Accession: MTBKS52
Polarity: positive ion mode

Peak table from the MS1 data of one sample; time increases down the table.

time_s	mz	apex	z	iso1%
27	186.965	2.4e1	-	-
27	145.935	2.1e1	-	-
28	153.954	5.1e0	-	-
28	143.966	3.7e1	-	-
28	107.961	9.9e0	-	-
28	137.964	5.1e0	-	-
29	107.070	8.1e0	-	-
30	149.957	1.0e1	-	-
32	185.991	2.5e1	-	-
32	135.948	1.8e1	-	-
34	246.875	5.1e0	-	-
36	201.018	1.7e1	-	-
36	107.070	6.1e0	-	-
36	145.934	2.2e1	-	-
36	142.974	1.8e1	-	-
36	117.939	1.8e1	-	-
36	156.008	7.5e0	-	-
37	137.970	5.1e0	-	-
37	102.096	2.3e1	-	-
37	118.945	2.0e1	-	-
37	156.963	5.1e0	-	-
38	107.957	1.0e1	-	-
38	220.049	8.1e0	-	-
38	115.971	7.9e0	-	-
39	142.968	1.7e1	-	-
40	155.005	2.7e1	-	-
41	146.170	4.3e1	-	-
41	203.922	1.6e1	-	-
42	524.909	4.7e1	-	-
42	117.950	4.1e1	-	-
42	153.038	2.4e1	-	-
42	151.950	9.7e0	-	-
42	102.026	9.1e0	-	-
42	860.752	8.8e0	-	-
43	269.957	4.7e1	-	-
43	556.873	4.4e1	-	-
43	496.916	3.5e1	-	-
43	529.869	3.1e1	-	-
43	152.041	2.9e1	-	-
43	297.953	2.1e1	-	-
43	589.779	1.4e1	-	-
43	107.963	8.1e0	-	-
43	558.846	4.3e1	-	-
43	472.834	3.2e1	-	-
43	172.069	3.0e1	-	-
43	115.995	2.7e1	-	-
43	787.820	1.8e1	-	-
44	416.879	4.7e1	-	-
44	105.008	3.3e1	-	-
44	158.963	1.3e1	-	-
47	1345.354	4.2e1	-	-
48	1012.484	4.7e1	-	-
48	1432.328	4.6e1	-	-
48	1469.321	4.4e1	-	-
48	1085.494	4.0e1	-	-
51	298.995	3.6e1	-	-
52	177.068	3.2e1	-	-
52	203.058	2.4e1	-	-
52	388.910	2.0e1	-	-
52	118.090	3.7e1	-	-
52	285.019	2.2e1	-	-
53	197.013	3.7e1	-	-
56	134.049	4.4e1	-	-
56	1921.594	3.0e1	-	-
56	1054.334	4.5e1	-	-
56	259.094	4.4e1	-	-
56	783.214	4.3e1	-	-
56	115.044	3.9e1	-	-
56	143.039	2.7e1	-	-
57	883.754	3.8e1	-	-
57	867.788	3.5e1	-	-
57	541.638	2.8e1	-	-
57	1739.605	2.0e1	-	-
57	370.089	2.8e1	-	-
57	475.181	2.7e1	-	-
57	219.101	2.4e1	-	-
57	477.173	2.2e1	-	-
58	673.187	3.6e1	-	-
58	775.125	3.1e1	-	-
58	774.128	2.0e1	-	-
59	553.063	4.4e1	-	-
59	836.128	4.3e1	-	-
59	499.128	3.7e1	-	-
59	102.060	1.5e1	-	-
60	247.050	3.7e1	-	-
60	433.025	2.8e1	-	-
60	210.951	2.2e1	-	-
61	495.024	3.1e1	-	-
61	530.065	2.4e1	-	-
61	874.089	2.1e1	-	-
61	435.028	1.5e1	-	-
61	337.093	9.1e0	-	-
61	369.919	9.1e0	-	-
62	189.046	1.8e1	-	-
62	603.070	1.3e1	-	-
62	219.110	1.0e1	-	-
62	123.055	7.2e0	-	-
62	175.028	6.1e0	-	-
63	229.978	1.6e1	-	-
63	141.969	1.9e1	-	-
64	369.010	1.4e1	-	-
64	333.972	1.7e1	-	-
64	171.027	5.1e0	-	-
65	265.024	3.3e1	-	-
65	116.070	9.1e0	-	-
66	115.045	2.4e1	-	-
66	322.088	1.8e1	-	-
66	152.064	6.1e0	-	-
66	543.136	4.5e1	-	-
66	157.015	3.7e1	-	-
66	205.958	3.4e1	-	-
66	324.979	2.0e1	-	-
67	334.974	1.9e1	-	-
67	384.096	8.1e0	-	-
67	105.110	7.1e0	-	-
68	396.041	3.8e1	-	-
68	134.048	9.1e0	-	-
68	495.032	1.7e1	-	-
68	138.055	1.0e1	-	-
68	128.954	8.1e0	-	-
69	363.004	4.5e1	-	-
69	139.044	3.1e1	-	-
69	460.222	1.1e1	-	-
69	111.047	9.1e0	-	-
70	275.999	3.3e1	-	-
71	145.048	9.1e0	-	-
71	383.080	2.6e1	-	-
71	143.962	1.3e1	-	-
72	130.975	1.6e1	-	-
72	322.093	1.6e1	-	-
73	143.041	1.6e1	-	-
73	114.978	1.2e1	-	-
73	451.070	5.1e0	-	-
73	113.969	3.1e1	-	-
73	476.166	6.1e0	-	-
73	318.981	6.1e0	-	-
74	161.049	7.1e0	-	-
74	301.995	6.1e0	-	-
74	383.087	2.0e1	-	-
75	155.007	2.6e1	-	-
75	101.023	1.1e1	-	-
75	643.200	9.1e0	-	-
75	145.059	6.1e0	-	-
75	222.944	6.0e0	-	-
75	382.085	2.6e1	-	-
75	264.026	1.0e1	-	-
75	334.976	9.8e0	-	-
75	133.066	8.0e0	-	-
76	217.956	1.3e1	-	-
76	487.040	7.1e0	-	-
76	152.064	3.2e1	-	-
76	147.078	1.8e1	-	-
77	405.990	1.1e1	-	-
77	128.030	6.1e0	-	-
78	460.217	2.6e1	-	-
78	127.043	1.9e1	-	-
78	320.006	8.2e0	-	-
78	437.004	5.1e0	-	-
78	261.060	1.5e1	-	-
78	393.998	7.1e0	-	-
79	308.102	3.2e1	-	-
79	114.976	7.5e0	-	-
79	124.038	2.3e1	-	-
79	157.016	2.3e1	-	-
79	136.066	2.2e1	-	-
79	115.042	2.0e1	-	-
80	451.049	2.1e1	-	-
80	264.023	1.0e1	-	-
80	306.989	7.1e0	-	-
81	189.045	2.6e1	-	-
81	431.969	8.1e0	-	-
81	101.025	9.1e0	-	-
82	135.951	7.1e0	-	-
83	406.992	1.1e1	-	-
83	212.971	6.1e0	-	-
83	128.961	1.8e1	-	-
83	147.080	1.4e1	-	-
83	407.988	1.3e1	-	-
83	134.047	1.0e1	-	-
84	433.980	2.5e1	1	44
84	322.095	1.9e1	-	-
84	115.044	1.6e1	-	-
84	102.058	5.7e0	-	-
84	130.051	1.5e1	-	-
85	104.056	3.6e1	-	-
85	465.978	2.5e1	-	-
86	104.108	1.9e1	-	-
86	128.954	1.4e1	-	-
87	189.042	2.1e1	-	-
87	308.100	1.8e1	-	-
87	145.015	1.1e1	-	-
87	115.039	8.1e0	-	-
87	118.085	7.1e0	-	-
87	147.038	1.1e1	-	-
88	461.975	1.6e1	-	-
88	158.962	1.5e1	-	-
88	281.058	7.1e0	-	-
88	590.087	6.1e0	-	-
89	125.029	3.6e1	-	-
89	202.962	8.1e0	-	-
89	125.025	4.5e1	-	-
89	141.017	3.2e1	-	-
89	451.994	2.9e1	-	-
89	185.009	1.5e1	-	-
89	544.088	1.5e1	-	-
89	123.013	1.1e1	-	-
90	391.988	4.2e1	-	-
90	683.928	3.5e1	-	-
90	682.915	3.8e1	-	-
90	193.043	3.8e1	-	-
90	436.990	3.2e1	-	-
90	420.974	2.9e1	-	-
90	487.051	5.1e0	-	-
91	338.103	3.9e1	-	-
91	322.091	2.3e1	-	-
91	673.183	4.3e1	-	-
91	140.013	2.3e1	-	-
91	148.062	1.9e1	-	-
91	363.553	1.2e1	-	-
91	106.055	8.0e0	-	-
92	245.950	8.5e0	-	-
92	203.064	8.1e0	-	-
92	229.161	4.1e1	-	-
92	189.041	1.7e1	-	-
93	143.958	1.5e1	-	-
93	173.966	6.2e0	-	-
93	381.097	1.8e1	-	-
93	588.072	1.1e1	-	-
94	348.075	3.4e1	-	-
94	130.972	2.1e1	-	-
94	242.990	1.5e1	-	-
94	115.044	1.1e1	-	-
94	427.010	7.1e0	-	-
95	128.957	2.4e1	-	-
95	128.034	6.1e0	-	-
96	256.142	1.0e1	-	-
96	129.024	3.1e1	-	-
96	157.015	1.5e1	-	-
96	147.035	8.1e0	-	-
96	170.086	6.1e0	-	-
96	323.092	5.1e0	-	-
97	130.054	4.4e1	-	-
97	127.041	8.1e0	-	-
98	322.095	1.9e1	-	-
98	337.101	1.2e1	-	-
98	117.022	5.1e0	-	-
98	211.975	3.2e1	-	-
98	148.068	8.1e0	-	-
99	228.977	3.2e1	-	-
99	139.010	2.9e1	-	-
99	120.068	8.1e0	-	-
99	145.931	5.4e0	-	-
100	155.007	2.2e1	-	-
100	201.962	1.8e1	-	-
100	307.085	9.5e0	-	-
100	152.064	6.0e0	-	-
101	121.068	1.6e1	-	-
101	229.971	1.8e1	-	-
101	330.062	1.0e1	-	-
102	157.020	9.7e0	-	-
102	155.004	2.4e1	-	-
103	124.049	1.4e1	-	-
103	143.961	2.3e1	-	-
105	184.988	1.1e1	-	-
105	148.061	1.0e1	-	-
106	145.964	1.3e1	-	-
106	143.038	1.1e1	-	-
106	118.946	8.5e0	-	-
106	107.949	6.1e0	-	-
106	172.065	8.1e0	-	-
107	166.063	1.7e1	-	-
107	115.965	5.1e0	-	-
107	185.992	1.7e1	-	-
108	114.975	1.2e1	-	-
108	115.048	6.2e0	-	-
109	145.959	1.5e1	-	-
109	360.150	8.1e0	-	-
109	158.967	3.7e1	-	-
109	130.970	2.3e1	-	-
109	190.079	1.9e1	-	-
109	568.144	6.1e0	-	-
110	673.174	5.1e0	-	-
110	102.095	2.3e1	-	-
110	140.996	6.1e0	-	-
110	102.129	5.1e0	-	-
111	186.965	1.7e1	-	-
111	201.015	9.8e0	-	-
111	100.511	5.1e0	-	-
112	524.194	1.9e1	-	-
112	145.962	1.1e1	-	-
112	111.020	9.1e0	-	-
113	119.052	3.9e1	-	-
113	148.054	1.7e1	-	-
113	275.576	1.2e1	-	-
113	107.074	5.1e0	-	-
113	213.990	4.4e1	-	-
113	189.960	3.6e1	-	-
113	361.005	1.4e1	-	-
113	204.009	7.1e0	-	-
114	316.086	6.1e0	-	-
115	460.068	5.1e0	-	-
115	169.014	1.5e1	-	-
115	111.026	1.1e1	-	-
116	189.128	1.8e1	-	-
118	260.165	2.0e1	-	-
118	349.074	2.4e1	-	-
119	121.069	1.6e1	-	-
119	165.054	8.1e0	-	-
119	114.977	6.3e0	-	-
120	269.840	5.1e0	-	-
120	154.970	1.5e1	-	-
120	307.589	1.0e1	-	-
120	349.070	6.1e0	-	-
121	155.006	3.2e1	-	-
121	613.185	6.5e0	-	-
121	112.959	6.0e0	-	-
122	157.999	5.1e0	-	-
122	288.216	1.7e1	-	-
123	276.005	9.3e0	-	-
123	202.959	5.1e0	-	-
123	193.128	1.2e1	-	-
124	137.053	1.0e1	-	-
124	117.935	1.0e1	-	-
124	276.157	4.9e0	-	-
125	185.988	2.1e1	-	-
125	281.052	7.1e0	-	-
126	111.028	1.3e1	-	-
126	159.963	8.1e0	-	-
126	110.022	5.1e0	-	-
127	130.972	2.9e1	-	-
127	100.517	5.1e0	-	-
127	128.959	3.8e1	-	-
128	139.966	1.1e1	-	-
128	316.166	8.1e0	-	-
128	153.017	5.5e0	-	-
128	186.961	2.4e1	-	-
128	120.082	5.1e0	-	-
129	155.008	3.1e1	-	-
129	114.970	1.2e1	-	-
130	127.045	6.4e0	-	-
130	366.135	8.1e0	-	-
131	143.965	1.5e1	-	-
132	568.150	2.9e1	-	-
132	142.965	1.1e1	-	-
132	110.024	7.1e0	-	-
133	129.015	5.1e0	-	-
133	138.999	5.1e0	-	-
134	143.959	1.8e1	-	-
134	117.964	7.1e0	-	-
134	128.956	3.9e1	-	-
134	574.145	9.1e0	-	-
134	412.054	6.4e0	-	-
136	160.081	1.1e1	-	-
136	111.981	1.0e1	-	-
136	151.105	6.1e0	-	-
137	112.020	1.0e1	-	-
138	156.981	7.1e0	-	-
139	114.977	1.2e1	-	-
139	166.087	8.1e0	-	-
139	145.933	8.1e0	-	-
140	111.992	1.1e1	-	-
140	286.157	7.1e0	-	-
142	325.104	6.1e0	-	-
142	155.005	4.0e1	-	-
142	172.004	6.1e0	-	-
142	121.118	5.1e0	-	-
143	111.020	1.7e1	-	-
143	263.082	8.1e0	-	-
144	171.156	7.1e0	-	-
145	201.016	1.4e1	-	-
145	229.983	5.1e0	-	-
146	128.955	4.3e1	-	-
146	126.965	6.1e0	-	-
147	130.973	3.7e1	-	-
148	179.055	1.4e1	-	-
149	145.933	1.1e1	-	-
149	241.890	8.1e0	-	-
149	307.083	6.1e0	-	-
150	186.964	2.4e1	-	-
150	417.249	9.1e0	-	-
150	111.025	2.1e1	-	-
150	114.972	1.1e1	-	-
150	116.075	9.1e0	-	-
150	117.939	5.1e0	-	-
151	130.969	2.7e1	-	-
152	112.968	9.7e0	-	-
152	156.013	1.0e1	-	-
152	149.957	8.1e0	-	-
153	139.969	1.1e1	-	-
153	103.056	2.1e1	-	-
154	149.062	2.0e1	-	-
154	117.963	6.1e0	-	-
154	112.020	6.1e0	-	-
154	116.981	5.1e0	-	-
155	155.004	3.9e1	-	-
155	142.973	1.5e1	-	-
155	178.057	5.1e0	-	-
156	155.009	3.3e1	-	-
156	179.063	2.8e1	-	-
156	115.965	1.3e1	-	-
